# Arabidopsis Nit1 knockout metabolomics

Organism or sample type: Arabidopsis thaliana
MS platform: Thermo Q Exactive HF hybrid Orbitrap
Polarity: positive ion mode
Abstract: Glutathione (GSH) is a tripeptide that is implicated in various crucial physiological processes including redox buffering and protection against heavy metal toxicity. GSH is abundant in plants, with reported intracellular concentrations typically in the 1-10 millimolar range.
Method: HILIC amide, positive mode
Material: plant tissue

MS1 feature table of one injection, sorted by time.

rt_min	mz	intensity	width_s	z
5.73	294.1009	2.7e6	3	1
5.73	130.0687	2.0e6	3	-
5.73	87.0264	2.0e6	3	-
5.73	309.0829	1.7e6	3	1
5.73	504.1575	1.6e6	3	1
5.73	81.0216	1.5e6	3	-
5.73	212.0590	1.5e6	3	-
5.73	85.5241	1.3e6	3	-
5.73	404.0508	1.3e6	2	-
5.73	147.0766	1.2e6	4	-
5.73	103.0577	1.0e6	3	-
5.73	81.0231	1.0e6	3	-
5.73	439.0879	9.9e5	3	-
5.73	456.1144	9.7e5	3	-
5.73	440.1191	9.3e5	3	1
5.73	128.0530	9.2e5	3	-
5.73	85.5258	8.6e5	3	-
5.74	422.1661	2.6e6	3	1
5.74	192.0656	1.6e6	3	-
5.74	209.1540	1.6e6	6	1
5.76	113.0711	6.2e6	2	1
5.76	272.1132	4.5e6	4	1
5.77	155.1181	4.4e6	3	1
5.77	302.1239	1.5e6	11	1
5.77	400.1464	1.0e6	3	1
5.77	479.1192	1.0e6	3	1
5.78	119.0163	3.1e6	5	1
5.79	366.1764	1.7e6	3	1
5.79	170.1177	1.6e6	32	1
5.79	463.1240	1.1e6	4	1
5.79	573.4885	6.3e6	3	1
5.79	388.1608	6.3e6	3	1
5.79	575.5043	5.6e6	3	1
5.79	235.1193	3.7e6	3	1
5.79	156.1134	3.6e6	3	-
5.79	850.5449	2.5e6	3	1
5.79	852.5598	2.1e6	3	1
5.79	343.0887	1.7e6	3	1
5.79	835.5333	1.4e6	2	1
5.79	492.2083	1.3e6	3	1
